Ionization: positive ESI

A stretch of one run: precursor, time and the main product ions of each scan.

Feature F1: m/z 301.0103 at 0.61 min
132.0767 9
142.0885 10
151.0376 15
167.1155 7
185.0807 23
186.0881 34
204.0333 8
209.0813 11
221.0589 100
222.0652 12
223.0541 23
240.1267 7
282.1360 10
283.1426 7

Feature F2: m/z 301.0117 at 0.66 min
84.0412 4
181.0527 5
185.0810 19
186.0886 42
204.0390 6
210.0783 5
219.0417 5
221.0589 100
222.0617 27
223.0543 19
232.1526 5
281.1569 7
285.0874 4
301.0126 10

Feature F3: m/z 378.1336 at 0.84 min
81.0399 6
99.0137 6
140.0408 17
155.0707 19
163.0750 9
180.0609 6
180.0936 7
181.0913 6
191.0613 12
199.0598 100
219.0563 8
235.0828 9
303.0838 11
333.1400 6

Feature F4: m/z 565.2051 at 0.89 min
146.0610 14
188.0693 72
205.0946 100
205.1216 20
206.0975 31
236.0380 11
261.1466 16
357.0516 11
383.0880 27
403.1543 11
417.6552 18
511.2371 17
551.2730 12
563.2484 12

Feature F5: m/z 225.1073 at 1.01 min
95.0521 9
109.0645 8
165.0545 11
166.0364 12
166.0955 11
174.0604 8
184.9708 10
187.0243 8
189.0191 9
198.0735 10
207.0588 8
213.9844 10
215.0588 8
225.1095 100

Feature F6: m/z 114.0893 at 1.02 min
97.0626 2
114.0913 100

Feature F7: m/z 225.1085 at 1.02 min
119.0346 9
123.0833 9
129.0465 7
136.0723 12
139.0780 7
143.9563 9
151.0361 10
166.0613 9
179.1154 14
180.0820 7
207.0997 14
207.1412 8
213.0148 7
225.1090 100

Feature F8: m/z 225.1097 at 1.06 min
99.0446 9
119.0479 9
135.1190 9
151.0747 9
153.0593 9
161.0978 8
165.0455 9
180.1099 8
182.0833 8
183.0623 13
189.1041 8
209.0587 8
210.1570 9
225.1080 100

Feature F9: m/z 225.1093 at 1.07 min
83.0353 8
107.0843 8
113.0564 7
116.0314 8
121.0980 7
131.0691 7
160.1146 10
172.9672 10
180.1454 11
181.0887 9
194.0500 7
195.0636 9
197.0542 8
225.1112 100

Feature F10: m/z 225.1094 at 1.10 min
111.0288 5
113.0613 5
116.9843 7
121.0640 6
126.0553 11
133.1014 7
136.0742 5
165.0477 5
168.0217 5
181.0470 5
195.0635 6
205.0587 5
208.1469 6
225.1111 100

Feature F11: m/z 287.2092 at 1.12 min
128.1074 11
137.0862 8
144.0928 8
160.1081 8
182.1538 13
185.1751 9
185.1917 9
195.0413 13
233.0648 12
243.2156 11
253.1521 9
269.1232 8
270.1444 13
287.2092 100

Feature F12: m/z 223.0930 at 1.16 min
107.0875 6
149.0211 4
157.9824 4
161.0398 5
166.0760 6
167.2127 6
178.0943 6
181.0835 4
200.9529 6
203.2292 7
205.0839 7
206.0907 5
207.0684 5
223.0918 100

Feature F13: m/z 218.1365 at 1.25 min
85.0633 9
97.0405 5
99.0462 12
111.0795 8
137.0936 5
155.1079 10
165.0966 11
183.0669 5
183.1025 100
184.1070 8
194.0863 6
200.1019 7
201.1089 10
202.1127 6

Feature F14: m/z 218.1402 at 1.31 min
81.0724 4
97.0680 4
99.0435 14
123.0752 7
141.0930 7
144.0807 4
156.1135 6
165.0952 6
167.1035 6
183.1029 100
184.1050 16
201.0629 4
201.1121 5
202.1119 4

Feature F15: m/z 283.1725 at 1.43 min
89.0566 78
99.0402 61
153.0936 54
155.0710 54
166.0498 57
166.0837 76
168.0731 54
179.0670 100
195.1080 83
207.0250 70
241.0656 57
252.0676 70
269.0773 72
281.1338 91

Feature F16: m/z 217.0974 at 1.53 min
86.0537 6
128.9872 6
137.0948 5
143.0713 6
144.0794 100
145.0991 7
159.0843 5
163.1141 5
165.0018 7
165.0901 11
170.1517 15
173.1096 8
183.0956 16
199.1366 8

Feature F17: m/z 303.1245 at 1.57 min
123.0450 3
137.0594 100
138.0635 14
153.0668 3
167.0742 2
169.0652 2
196.0862 2
198.0662 2
241.0835 3
242.0963 2
258.0909 3
271.0914 2
273.1180 9
283.1548 3

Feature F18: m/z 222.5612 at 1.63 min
90.0629 48
119.0850 77
137.0619 48
142.9971 50
143.0584 100
147.0499 54
157.0175 71
180.1014 54
186.0894 50
205.1267 46
207.1410 65
211.0574 77
214.0662 54
221.0413 79

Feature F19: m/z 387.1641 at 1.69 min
178.0818 5
202.1423 5
208.0535 5
212.0870 5
212.1076 5
227.1236 6
255.1501 5
257.0718 5
323.1430 5
365.1130 5
385.0896 8
385.1555 5
385.1819 6
387.1661 100

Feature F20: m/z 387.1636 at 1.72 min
127.0964 3
137.0582 4
147.1153 4
185.0840 4
253.8850 3
254.1567 7
291.0775 4
332.1808 3
376.1863 3
385.0817 5
385.1422 4
385.1974 7
385.2855 4
387.1649 100

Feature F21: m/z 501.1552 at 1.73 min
137.0597 100
138.0640 19
185.0804 28
187.0878 14
214.0719 12
255.0620 15
255.1273 15
301.0941 13
303.1237 27
304.1278 23
305.0924 17
323.1500 13
324.7203 14
404.1660 14

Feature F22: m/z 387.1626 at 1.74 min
164.0856 4
179.0729 5
195.1176 4
217.1163 4
227.1394 4
236.0578 4
237.0762 4
242.0444 3
254.0112 4
254.1533 7
351.1508 4
385.1883 5
385.2175 4
387.1597 100

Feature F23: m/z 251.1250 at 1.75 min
86.0955 9
99.0559 10
110.9730 7
113.0703 8
116.0682 7
166.1289 6
178.0662 12
179.0609 10
200.0647 9
201.0023 7
212.0481 9
240.0461 7
249.1089 7
251.1249 100

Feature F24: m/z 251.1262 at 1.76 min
87.0431 6
107.0890 6
109.0276 6
127.0739 7
143.0565 6
145.0511 7
146.0498 6
160.0545 7
192.0704 8
197.0536 8
225.0681 6
228.9901 6
248.0815 8
251.1281 100

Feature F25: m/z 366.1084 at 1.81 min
81.0686 14
145.0490 13
148.1341 11
153.0538 18
167.0740 13
171.1032 16
185.0810 100
186.0833 13
203.1328 10
205.0382 10
219.0204 18
274.0728 16
291.1344 10
366.1117 25

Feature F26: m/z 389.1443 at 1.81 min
137.0606 7
151.0314 7
170.0561 7
185.0764 13
208.1775 8
209.1589 7
228.0845 7
229.0474 11
238.1113 10
306.0994 7
331.1417 8
369.1495 8
371.6951 7
387.1658 100

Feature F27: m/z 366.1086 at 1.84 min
137.0626 16
153.0572 37
154.0597 10
167.0773 20
171.0998 26
179.0903 9
185.0819 100
186.0823 10
210.0890 11
259.0581 10
272.0220 11
292.1694 11
348.1538 12
366.1046 14

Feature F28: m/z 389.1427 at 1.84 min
95.0438 6
103.0269 5
145.0497 5
161.0623 6
187.0910 8
195.0807 5
204.1215 7
205.0589 6
205.0836 8
244.1100 8
292.0914 6
337.0886 6
387.1634 100
389.1442 64

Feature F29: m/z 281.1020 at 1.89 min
128.9865 22
153.0533 21
154.0577 23
177.0066 31
185.0801 58
223.0505 45
232.0668 24
248.0290 24
259.0637 82
263.0928 40
268.0695 100
277.0727 46
277.1019 22
281.1016 36

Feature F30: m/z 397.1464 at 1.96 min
154.0545 8
167.0686 33
185.0816 7
209.0798 26
214.0557 7
232.0669 7
234.0833 15
235.0978 10
246.0718 7
345.1397 7
363.6778 7
379.1800 6
395.1331 19
397.1474 100

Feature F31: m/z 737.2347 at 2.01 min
153.0524 6
154.0637 6
185.0829 30
237.0211 6
259.0637 10
268.0736 11
365.1192 9
498.1469 100
498.6517 39
499.1508 17
499.6552 6
500.6538 5
501.1549 9
517.1204 11

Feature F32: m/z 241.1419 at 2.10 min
99.0352 11
138.0651 7
139.0332 8
143.1046 7
161.0823 6
167.0559 6
179.1181 9
180.1384 9
181.0544 7
217.0492 7
223.1260 14
224.0497 7
225.1471 11
241.1403 100

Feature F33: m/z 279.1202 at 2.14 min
85.0625 4
97.0277 4
101.0592 5
139.1136 5
143.1042 5
193.0425 5
195.0904 5
206.0845 5
215.1078 6
217.0733 5
219.0333 4
225.1199 5
237.1139 5
279.1198 100

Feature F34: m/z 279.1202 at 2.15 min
121.0881 3
136.0602 6
139.1149 3
147.1185 3
148.0746 3
151.0739 6
221.0756 4
225.1416 3
236.0905 3
243.1243 7
245.1580 3
260.1465 4
260.1691 3
279.1210 100

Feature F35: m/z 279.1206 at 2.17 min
84.9604 2
99.0423 2
125.0928 2
135.1010 2
136.0615 2
177.0025 2
194.0647 3
211.0797 2
219.1011 3
228.0362 3
233.0983 2
241.0345 2
277.1183 2
279.1209 100

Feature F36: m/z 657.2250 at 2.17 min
123.0827 2
156.0113 41
207.1388 7
209.1512 1
226.1635 2
269.1435 1
271.0321 100
272.0341 12
273.0299 11
387.1993 2
394.7265 1
409.1298 2
409.1775 3
542.1929 2

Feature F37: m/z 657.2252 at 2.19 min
108.0419 3
129.0958 1
156.0111 42
157.0109 3
158.0049 2
207.1105 1
207.1380 7
225.1452 4
259.1550 1
271.0310 100
272.0345 17
273.0316 9
409.1759 2
596.3919 2

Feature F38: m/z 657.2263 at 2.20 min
116.0278 3
123.0777 2
156.0108 36
157.0116 3
207.1374 5
225.1519 2
270.9459 2
271.0321 100
272.0347 11
273.0292 7
283.1691 2
309.0983 2
387.1953 3
409.1751 3

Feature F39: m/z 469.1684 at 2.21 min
153.0222 14
195.1028 27
197.1146 11
209.0830 32
211.0954 11
233.0831 12
243.0906 12
275.0958 11
279.1234 19
283.1436 16
287.1507 12
371.6600 12
396.1324 15
469.1684 100

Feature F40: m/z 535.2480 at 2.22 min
137.0603 8
151.0389 6
181.0520 8
207.1372 5
267.1519 12
277.1003 8
279.1218 100
280.1213 13
281.0971 6
281.1353 60
282.1390 5
283.1560 30
321.1418 6
444.1419 8

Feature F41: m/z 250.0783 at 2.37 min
98.9741 13
107.0476 17
110.9773 12
115.0371 16
120.0815 11
133.0514 12
185.0379 16
193.0612 88
200.9993 10
205.1392 11
219.0190 15
239.0575 17
241.0732 11
250.0783 100

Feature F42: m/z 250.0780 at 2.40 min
85.0256 11
87.0432 11
97.0251 11
107.0486 34
125.0607 13
185.0410 20
193.0614 37
194.0430 12
194.0664 13
195.0186 18
219.0129 16
221.0556 16
237.0288 26
250.0783 100

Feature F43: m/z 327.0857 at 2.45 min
136.0777 14
147.0440 21
149.0918 11
175.0392 77
177.0602 11
189.0474 13
191.1095 12
205.0509 13
251.0779 13
308.1951 12
311.1991 11
325.1388 14
325.1650 28
327.0882 100

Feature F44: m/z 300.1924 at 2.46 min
125.0946 12
127.0772 12
132.1004 12
163.0877 13
167.1163 19
177.0928 12
184.0066 12
236.1784 14
237.1749 17
254.0722 12
282.1814 15
283.1617 16
298.1708 25
300.1891 100

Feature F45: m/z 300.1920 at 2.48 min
123.1159 9
129.0676 11
137.0591 9
142.1280 10
171.1134 8
183.0750 26
184.0848 14
211.0714 10
211.0928 9
239.1730 15
265.1510 11
282.1832 32
283.1688 17
300.1938 100

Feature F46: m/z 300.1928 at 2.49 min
85.0658 11
109.0630 6
137.0664 10
153.0926 7
183.0741 7
193.1392 8
207.1032 8
239.1729 9
257.1860 7
265.1541 7
267.1530 6
281.1374 9
282.1829 8
300.1928 100

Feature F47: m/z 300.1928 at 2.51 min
102.0914 15
121.0616 14
137.0207 17
178.1012 14
183.0794 20
185.0861 14
193.1409 14
200.1040 15
202.1058 14
211.0957 14
281.0657 13
283.1677 23
285.1220 17
300.1914 100

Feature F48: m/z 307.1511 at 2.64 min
117.0957 5
129.0713 5
136.0650 5
145.0478 5
188.1471 5
231.0586 9
251.1249 8
255.1948 5
271.1920 5
277.0972 6
291.1588 6
305.0668 5
305.1380 23
307.1534 100

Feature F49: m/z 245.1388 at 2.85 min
88.0476 5
115.0432 6
125.0947 15
141.0875 14
170.0628 9
183.1031 6
189.1145 15
198.1833 100
199.1943 8
209.1134 9
227.1288 13
228.1373 7
233.0844 5
245.1409 54

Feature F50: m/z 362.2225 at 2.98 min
80.0540 29
89.0594 89
90.0609 18
133.0869 100
137.0630 21
155.0970 42
167.0699 24
177.1134 23
181.0470 19
200.0583 14
221.1297 14
307.1977 17
341.0914 18
362.2227 50

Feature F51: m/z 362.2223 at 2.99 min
80.0538 22
87.0421 10
89.0592 75
123.1128 8
124.0786 13
133.0854 100
146.0954 17
155.0995 31
167.0662 7
177.1125 45
199.1247 12
239.1473 9
258.1128 8
309.2010 9

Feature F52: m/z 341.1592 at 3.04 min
140.0482 10
153.0531 9
155.0350 9
167.0678 13
169.0497 100
170.0573 90
171.0603 15
181.0493 32
223.0857 7
291.1254 14
305.1403 15
339.1805 21
339.2137 21
341.1585 49

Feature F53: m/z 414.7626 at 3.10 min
89.0594 81
124.0791 22
133.0856 42
155.0980 36
167.0701 100
173.0576 23
177.1130 28
181.0476 42
199.1259 14
210.1150 19
221.1394 24
233.0789 25
406.2470 18
413.2211 15

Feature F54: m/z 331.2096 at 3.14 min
115.0569 1
149.0937 1
151.0384 1
155.1081 1
177.0529 1
183.1017 1
252.1576 1
261.1889 1
297.1984 2
312.2194 1
329.1045 1
329.1330 1
329.1950 11
331.2090 100

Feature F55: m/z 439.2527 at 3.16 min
89.0585 100
133.0850 95
134.0892 22
144.0775 41
155.1002 41
166.0871 45
177.1112 64
188.1007 46
221.1433 21
232.1370 38
243.1476 18
428.7600 20
437.2189 52
437.2560 51

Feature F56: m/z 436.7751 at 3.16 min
89.0580 87
102.0712 22
133.0864 100
144.0757 26
166.0894 31
167.0691 29
168.1007 27
177.1114 66
205.0838 26
221.1356 52
237.1133 30
417.1539 33
428.2604 39
435.2311 75

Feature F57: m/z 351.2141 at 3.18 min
83.0513 3
95.0852 2
125.0947 2
191.1061 2
195.1029 2
235.0809 3
254.1087 3
278.0733 2
287.2324 2
333.2010 9
341.1027 3
349.1579 8
349.1939 10
351.2131 100

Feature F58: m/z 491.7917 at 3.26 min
87.0430 28
89.0607 70
133.0851 100
144.0757 51
166.0917 49
177.1168 26
188.1061 51
210.1157 31
232.1289 30
254.1469 38
483.2780 23
483.7818 26
489.2297 26
490.1781 25

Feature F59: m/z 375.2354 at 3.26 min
97.0661 5
111.0792 4
121.1021 5
151.0377 5
153.0574 4
175.1133 5
205.0921 5
220.0867 5
220.1024 6
257.1092 5
357.1606 5
373.1644 8
373.2260 5
375.2367 100

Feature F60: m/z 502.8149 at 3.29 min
89.0429 21
89.0608 100
124.0801 20
133.0851 63
177.1115 80
188.1029 55
199.1267 21
210.1147 37
221.1412 56
262.1395 20
265.1590 20
280.1505 20
500.2638 21
501.2578 42

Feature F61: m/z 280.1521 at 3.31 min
107.0511 14
120.0834 12
134.1038 9
151.1146 9
173.0997 13
214.1548 12
231.1313 10
232.1702 26
233.1714 20
249.1123 9
262.1399 53
263.1361 9
278.1750 10
280.1541 100

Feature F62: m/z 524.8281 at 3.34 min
89.0595 20
133.0847 27
155.0992 8
177.1024 7
177.1199 7
181.0485 100
182.0520 14
199.0625 15
199.1258 9
265.1687 10
266.1385 8
325.0916 15
343.1055 8
523.2773 24

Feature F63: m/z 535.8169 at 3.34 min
89.0578 64
109.0659 45
133.0870 100
163.0764 55
169.0838 45
188.1036 87
210.1148 64
232.1258 50
241.1373 39
279.1382 42
296.1495 41
307.1866 50
527.8025 87
533.2895 64

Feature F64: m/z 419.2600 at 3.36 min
109.1016 8
149.1004 9
167.0652 11
181.0503 8
221.1904 10
247.0690 8
249.1389 10
273.1151 10
279.1123 9
385.1827 10
385.2532 8
401.1675 11
417.2247 8
419.2596 100

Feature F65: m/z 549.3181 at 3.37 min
89.0600 91
133.0849 100
134.0863 20
155.0997 20
166.0896 37
177.1131 97
188.1020 24
199.1244 37
210.1159 32
221.1380 41
232.1299 32
243.1501 42
265.1410 17
276.1552 18

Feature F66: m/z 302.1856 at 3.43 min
107.0829 6
137.0574 12
157.0824 7
163.1113 7
164.1414 9
176.1208 7
176.1470 9
188.1147 27
213.1116 7
256.1936 9
258.1981 100
259.1999 14
284.1642 9
302.1885 68

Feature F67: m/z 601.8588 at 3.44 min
133.0856 91
137.0619 41
144.0748 39
155.1010 38
210.1168 85
221.1391 78
232.1329 46
276.1541 40
327.1316 47
593.3550 100
593.8427 44
599.3052 59
599.3699 64
601.8646 82

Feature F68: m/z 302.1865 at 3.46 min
94.0646 9
95.0611 9
137.0948 5
164.1226 6
164.1445 24
176.1154 9
176.1375 5
177.1221 5
188.1159 14
258.1979 100
259.1582 4
259.2022 14
267.1919 5
302.1855 64

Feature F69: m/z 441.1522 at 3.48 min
95.0475 6
147.1105 6
166.0864 6
167.0282 6
179.1108 6
309.0553 6
387.2052 6
408.0933 8
421.2344 6
423.2752 7
439.1841 9
439.2161 10
439.2689 15
441.1487 100

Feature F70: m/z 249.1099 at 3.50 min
105.0699 12
123.0413 6
127.0364 9
164.0933 8
167.1089 11
187.0362 7
191.0979 7
195.0702 8
205.0781 7
222.9918 13
230.1068 6
233.1513 6
247.0754 18
249.1130 100

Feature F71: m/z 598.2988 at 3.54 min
123.0426 2
124.9982 4
167.0670 4
181.0511 3
184.0733 100
185.0773 7
257.1007 2
339.1281 3
439.1952 3
595.2932 3
595.3419 8
595.3868 3
596.3541 3
598.2969 60

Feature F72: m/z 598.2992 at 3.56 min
124.9999 3
167.0705 2
177.0645 2
181.0490 2
184.0729 86
185.0780 4
255.0902 2
357.1367 2
379.1572 2
595.1685 2
595.3365 7
596.2265 2
596.3439 5
598.2982 100

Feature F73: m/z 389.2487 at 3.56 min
151.0729 2
167.0730 2
187.0771 2
219.1034 2
276.0773 2
277.0855 2
333.1583 1
337.1072 3
357.1349 1
359.1479 2
369.1337 5
371.1507 2
387.2325 10
389.2513 100

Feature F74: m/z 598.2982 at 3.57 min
124.9997 4
145.1004 3
184.0727 100
185.0756 6
235.0903 3
299.1145 3
417.1435 3
479.2603 3
578.2921 3
595.2270 3
595.3442 9
596.2336 3
596.3488 4
598.2961 61

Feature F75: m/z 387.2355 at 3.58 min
82.0326 5
107.0484 6
137.0574 9
163.0758 6
177.0530 10
189.1038 5
193.1068 5
231.0801 5
337.1131 5
351.1259 12
357.1335 7
369.1386 13
385.2105 5
387.2332 100

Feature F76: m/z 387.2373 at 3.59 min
127.1123 4
153.0914 4
167.0735 5
183.1046 4
287.1759 5
317.2132 4
335.2192 5
350.2027 5
352.2608 4
357.1331 4
369.1299 9
369.1989 4
385.1274 4
387.2382 100

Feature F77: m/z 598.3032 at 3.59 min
149.0956 4
167.0694 5
184.0727 100
185.0767 6
193.0909 6
359.1514 7
382.1469 4
385.1908 5
549.0168 4
595.2405 6
595.3384 13
596.0539 5
596.3657 7
598.2944 54

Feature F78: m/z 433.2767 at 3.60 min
102.0726 4
141.0699 4
167.0712 6
175.0715 4
216.0891 4
259.1389 5
279.1208 4
379.2101 4
401.1646 4
413.2169 7
417.2736 4
431.2105 9
431.2546 7
433.2772 100

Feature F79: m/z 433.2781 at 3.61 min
151.1095 3
161.1008 3
180.1108 3
189.1198 3
205.0884 3
217.0824 3
265.1017 5
353.1018 3
375.2169 3
415.2123 5
417.2642 3
431.2094 9
431.2440 4
433.2752 100

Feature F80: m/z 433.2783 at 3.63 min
221.0787 5
300.1022 4
330.1157 4
348.1662 5
385.1089 5
397.1279 9
413.1564 4
415.1346 8
416.1330 5
417.2592 6
431.1544 5
431.2039 6
431.2370 6
433.2783 100

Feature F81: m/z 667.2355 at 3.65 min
184.0729 28
193.0898 10
249.0570 11
263.0972 13
339.1318 11
359.1743 9
415.1620 10
440.1433 16
441.1425 14
489.2389 13
649.3212 11
665.3484 14
665.4174 13
667.2404 100

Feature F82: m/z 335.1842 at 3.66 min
121.0398 3
167.0732 5
174.1148 4
175.1487 4
181.1125 3
208.8111 4
221.0743 5
237.1116 5
270.0807 4
291.2152 3
301.0960 4
333.1609 4
333.2081 6
335.1848 100

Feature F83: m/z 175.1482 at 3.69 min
81.0583 6
95.0860 8
105.0023 6
117.0398 7
119.0332 7
119.0843 20
134.0675 8
134.1085 9
143.0744 14
147.1211 13
152.0778 30
161.0809 11
163.0146 7
175.1462 100

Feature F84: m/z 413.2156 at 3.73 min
95.0469 8
97.1001 11
157.0905 8
159.0798 8
161.0921 9
163.1128 9
239.1128 9
267.1163 9
279.1129 7
361.2083 8
387.1407 7
397.1977 7
411.1953 10
413.2140 100

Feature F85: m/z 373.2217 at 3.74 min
151.0409 65
176.0995 54
209.1166 56
285.1094 53
286.0865 53
301.2614 57
331.1479 59
331.2068 57
337.1580 71
339.1170 54
355.2682 51
371.1503 94
371.2014 100
371.2394 90

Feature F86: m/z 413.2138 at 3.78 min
99.0427 6
107.0884 6
135.0789 6
136.0713 5
143.0760 6
208.0973 5
219.0679 5
245.1405 6
361.2269 5
375.2447 6
379.2389 8
411.1867 6
411.2282 10
413.2122 100

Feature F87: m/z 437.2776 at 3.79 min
167.0697 11
179.1028 14
183.1012 12
203.0219 11
218.1120 9
252.1236 9
294.1482 9
296.1234 9
350.9048 13
417.2406 12
419.2673 15
435.1930 17
435.2375 100
435.2708 61

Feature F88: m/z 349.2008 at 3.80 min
183.0961 10
194.0907 6
196.0926 6
227.1141 6
237.0005 6
244.1007 7
249.1493 7
261.1447 7
267.1230 9
269.1373 6
289.1839 9
294.1796 6
347.1784 10
349.1975 100

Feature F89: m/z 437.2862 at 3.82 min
213.1638 3
225.0969 2
325.1697 3
366.1759 2
374.1669 2
377.2235 2
417.2566 2
418.2552 2
419.2573 2
419.2814 2
434.2532 2
435.2365 19
435.2696 29
437.2873 100

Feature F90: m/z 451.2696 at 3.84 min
119.0915 4
133.0967 5
170.0592 4
209.0113 4
247.1983 4
333.1666 6
335.1831 27
336.1943 5
393.2201 8
433.2533 11
434.2705 4
448.2971 8
449.2506 55
451.2651 100

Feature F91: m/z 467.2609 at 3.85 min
83.0493 10
99.0472 15
189.1168 9
209.1122 8
251.1233 43
263.0784 13
267.1570 9
293.1350 13
351.1789 14
449.2473 8
464.2476 10
465.1529 10
465.2464 57
467.2582 100
